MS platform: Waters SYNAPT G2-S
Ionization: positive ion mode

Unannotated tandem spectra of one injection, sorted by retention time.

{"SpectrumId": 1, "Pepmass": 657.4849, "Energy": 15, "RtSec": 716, "msms": [[74.0973,124],[133.0644,111],[154.0069,176],[223.0513,85],[227.1998,563],[269.1910,75],[355.0641,88],[372.4325,999],[373.2831,299],[519.4374,143],[571.6569,85],[576.9189,88],[643.5484,153],[657.4803,877]]}

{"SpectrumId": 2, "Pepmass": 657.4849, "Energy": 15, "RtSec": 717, "msms": [[157.1013,142],[185.0732,165],[227.1994,999],[272.1945,136],[301.2159,225],[312.1270,195],[376.2045,248],[409.1083,266],[427.2684,260],[473.1470,195],[489.3427,171],[557.3096,165],[640.6397,242],[641.2927,230]]}

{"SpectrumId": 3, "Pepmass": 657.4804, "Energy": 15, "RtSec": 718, "msms": [[71.0497,131],[109.0998,135],[138.9901,245],[163.9666,999],[227.1980,381],[259.7277,216],[311.7821,262],[314.9816,152],[353.2787,212],[392.9866,165],[462.1718,313],[545.2734,182],[641.2902,229],[657.4861,792]]}

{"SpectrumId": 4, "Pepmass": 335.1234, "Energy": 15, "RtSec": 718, "msms": [[65.0385,460],[67.0543,294],[97.1025,264],[117.0718,401],[122.8633,206],[139.1123,225],[148.1186,401],[155.0501,313],[168.8707,206],[175.0475,196],[234.1494,421],[262.1177,196],[319.2256,333],[335.1256,999]]}

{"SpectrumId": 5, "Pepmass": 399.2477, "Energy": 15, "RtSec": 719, "msms": [[58.0104,601],[81.0692,305],[139.9902,339],[142.1019,364],[184.0733,322],[199.0660,398],[199.0770,322],[235.0261,381],[243.0973,703],[283.2639,999],[284.2566,372],[299.1597,728],[319.8724,415],[353.3175,593]]}

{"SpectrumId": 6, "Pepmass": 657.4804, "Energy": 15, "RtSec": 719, "msms": [[91.0507,152],[136.0600,152],[164.9384,156],[227.2015,222],[391.2658,234],[407.9419,152],[453.3700,152],[525.4219,999],[570.6592,156],[581.8278,152],[609.2235,199],[643.0077,343],[643.5416,183],[657.4838,332]]}

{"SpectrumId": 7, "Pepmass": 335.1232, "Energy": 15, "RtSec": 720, "msms": [[63.9536,116],[64.9831,190],[91.0533,376],[108.8466,272],[121.1069,156],[149.9798,119],[237.8797,119],[245.2327,190],[253.9610,170],[268.8710,139],[276.2025,122],[300.9826,258],[326.7637,258],[335.1238,999]]}

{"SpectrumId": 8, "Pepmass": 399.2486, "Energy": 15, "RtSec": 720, "msms": [[83.0865,743],[169.0337,703],[184.0721,703],[206.0937,542],[222.1018,803],[229.8374,442],[245.9105,422],[269.0746,502],[283.2579,999],[283.2653,990],[310.1238,402],[311.2327,542],[312.2913,683],[355.2207,402]]}

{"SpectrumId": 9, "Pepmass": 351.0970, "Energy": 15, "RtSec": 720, "msms": [[98.9578,311],[103.0542,426],[122.9526,458],[123.0300,360],[144.1189,475],[153.0723,557],[164.9993,999],[217.1642,426],[231.2065,458],[245.0898,475],[262.7984,917],[287.1238,524],[318.9500,409],[333.7882,507]]}

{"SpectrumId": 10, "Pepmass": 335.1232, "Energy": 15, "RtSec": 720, "msms": [[81.0699,999],[91.0546,806],[97.1033,579],[105.0704,352],[149.1286,329],[152.0616,431],[163.1483,295],[192.8553,318],[203.1809,318],[210.0296,375],[263.1449,522],[291.8721,590],[297.0636,352],[335.1231,693]]}

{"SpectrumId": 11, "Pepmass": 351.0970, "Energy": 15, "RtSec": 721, "msms": [[89.0594,677],[105.0673,440],[117.9827,576],[179.0707,559],[197.0931,423],[203.0871,999],[210.8820,457],[214.0456,508],[215.9670,593],[232.0136,542],[266.0359,508],[271.0760,593],[314.2105,423],[322.9994,390]]}

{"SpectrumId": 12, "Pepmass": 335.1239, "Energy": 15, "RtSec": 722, "msms": [[56.0532,452],[66.9957,503],[74.0276,493],[84.9324,483],[93.9549,657],[131.0872,390],[149.0138,493],[156.8023,452],[160.0980,421],[173.7874,390],[181.0927,473],[211.8673,380],[296.2842,555],[335.1230,999]]}

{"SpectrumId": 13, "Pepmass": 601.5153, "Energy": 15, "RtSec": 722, "msms": [[69.0689,58],[80.0570,51],[81.0716,32],[95.0856,33],[107.0866,42],[109.1044,57],[220.2095,33],[263.2310,30],[265.2550,40],[283.3477,34],[321.2345,30],[341.2990,38],[375.9892,32],[601.5135,999]]}

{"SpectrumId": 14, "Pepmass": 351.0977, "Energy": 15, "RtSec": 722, "msms": [[87.0622,263],[91.0525,456],[117.0706,473],[128.0480,421],[130.9639,263],[138.9847,350],[139.0054,999],[182.0999,315],[196.9374,386],[199.0267,298],[223.8817,719],[227.0765,298],[269.9707,368],[291.1900,280]]}

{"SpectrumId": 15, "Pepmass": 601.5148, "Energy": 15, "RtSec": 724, "msms": [[81.0703,23],[93.0678,22],[105.0716,37],[107.0845,38],[109.1025,46],[119.0849,25],[227.2032,21],[245.2303,22],[339.2886,37],[344.2182,21],[531.4471,39],[563.4454,25],[569.0260,42],[601.5153,999]]}

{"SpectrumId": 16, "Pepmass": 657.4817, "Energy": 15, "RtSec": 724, "msms": [[149.0112,139],[199.1727,67],[227.1995,999],[228.2045,153],[287.8355,76],[324.0060,77],[327.0911,68],[391.2050,76],[477.7390,97],[590.6874,88],[625.5344,74],[638.3876,74],[643.5380,72],[657.4800,404]]}

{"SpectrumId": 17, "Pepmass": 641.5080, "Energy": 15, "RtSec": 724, "msms": [[156.9841,60],[163.0819,38],[255.1932,25],[261.1349,35],[307.0877,24],[321.0484,25],[332.8664,24],[363.2692,24],[523.4598,41],[556.5980,26],[563.3474,33],[601.4861,27],[624.4037,36],[641.5068,999]]}

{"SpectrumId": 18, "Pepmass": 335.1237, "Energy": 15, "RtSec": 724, "msms": [[67.0543,434],[81.0693,557],[95.0834,760],[109.1016,787],[119.0833,557],[134.0621,543],[147.0407,353],[147.1212,856],[149.0965,543],[184.0315,679],[187.1484,326],[209.0959,693],[302.2200,353],[335.1229,999]]}

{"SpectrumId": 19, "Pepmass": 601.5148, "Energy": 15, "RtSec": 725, "msms": [[79.0531,42],[81.0694,56],[109.1008,35],[111.0793,27],[189.1666,31],[192.0415,24],[215.7725,32],[264.2675,25],[341.0875,52],[481.3018,24],[545.4882,44],[548.5217,28],[585.4070,40],[601.5145,999]]}

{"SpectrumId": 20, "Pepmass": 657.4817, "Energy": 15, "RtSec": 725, "msms": [[93.0714,112],[101.0581,55],[105.0718,62],[108.9816,120],[138.0950,80],[138.9855,102],[227.1993,999],[228.2056,216],[554.3474,62],[569.3404,54],[582.5310,58],[641.5071,63],[647.2698,73],[657.4872,354]]}

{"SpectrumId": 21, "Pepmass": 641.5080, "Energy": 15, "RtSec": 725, "msms": [[137.0129,18],[227.1962,28],[244.9564,29],[258.9566,19],[311.2940,21],[332.1089,25],[353.3201,21],[376.6656,26],[377.2944,21],[391.1488,23],[505.3472,26],[580.4666,24],[621.9285,24],[641.5078,999]]}

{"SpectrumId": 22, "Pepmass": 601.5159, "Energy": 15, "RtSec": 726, "msms": [[95.0861,43],[107.0827,29],[109.1006,38],[121.1010,34],[133.1009,35],[185.9880,34],[341.0896,30],[352.4011,38],[489.0401,34],[527.4824,36],[537.5309,65],[545.4852,30],[551.2816,35],[601.5164,999]]}

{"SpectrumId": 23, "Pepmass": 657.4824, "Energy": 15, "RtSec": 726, "msms": [[93.0703,106],[216.8832,999],[227.1994,846],[227.2045,217],[227.2491,88],[228.2004,143],[301.2180,88],[368.7343,80],[415.7297,90],[452.0068,164],[543.2771,98],[568.5623,113],[643.5429,195],[657.4800,759]]}

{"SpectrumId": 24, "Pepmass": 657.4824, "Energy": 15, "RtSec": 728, "msms": [[134.0895,81],[153.1103,69],[227.1990,999],[228.2016,179],[282.3372,69],[314.2994,70],[335.9635,89],[390.9846,76],[460.2393,110],[640.2857,144],[642.4283,89],[643.5385,79],[657.4753,279],[657.4897,389]]}

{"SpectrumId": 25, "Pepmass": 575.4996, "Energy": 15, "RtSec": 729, "msms": [[67.0555,40],[93.0703,63],[121.1024,32],[135.1169,35],[190.0383,50],[231.0192,39],[263.2350,36],[275.0424,31],[300.6757,28],[373.1843,31],[378.7820,44],[416.1570,53],[569.2661,31],[575.5000,999]]}

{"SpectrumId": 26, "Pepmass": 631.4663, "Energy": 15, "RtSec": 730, "msms": [[198.1316,133],[263.2548,157],[264.2662,999],[264.2732,357],[341.3087,122],[368.1848,154],[387.7524,230],[404.1761,133],[477.3601,129],[519.3101,188],[537.3329,409],[571.8428,216],[584.0556,213],[631.4692,768]]}

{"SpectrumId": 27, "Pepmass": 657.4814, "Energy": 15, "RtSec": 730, "msms": [[181.0413,149],[227.1983,999],[228.2010,73],[359.2523,175],[419.2731,82],[474.4077,80],[489.3572,76],[541.1263,76],[572.7087,182],[586.2869,93],[613.5414,95],[643.5564,111],[644.8860,133],[657.4871,810]]}

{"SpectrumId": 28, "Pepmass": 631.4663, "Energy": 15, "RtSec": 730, "msms": [[150.0937,199],[153.0160,126],[173.0344,130],[263.1954,130],[264.2695,999],[265.2724,236],[322.1751,163],[354.0936,159],[504.7803,126],[537.3390,294],[579.4695,244],[616.4309,150],[631.4568,354],[631.4668,422]]}

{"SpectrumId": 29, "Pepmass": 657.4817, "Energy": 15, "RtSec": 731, "msms": [[135.1140,136],[200.1276,695],[221.1397,70],[227.1997,999],[228.2005,94],[348.7119,308],[369.1033,84],[384.6787,98],[469.9143,118],[615.6750,84],[623.3000,82],[641.4365,106],[643.5538,117],[657.4828,724]]}

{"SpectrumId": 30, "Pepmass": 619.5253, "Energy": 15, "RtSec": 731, "msms": [[133.1006,95],[142.0853,195],[193.2155,150],[261.1259,467],[264.2700,106],[521.3326,242],[523.3486,383],[527.4810,98],[545.4928,122],[575.0975,999],[576.1068,199],[601.5076,185],[602.5205,120],[619.5259,761]]}
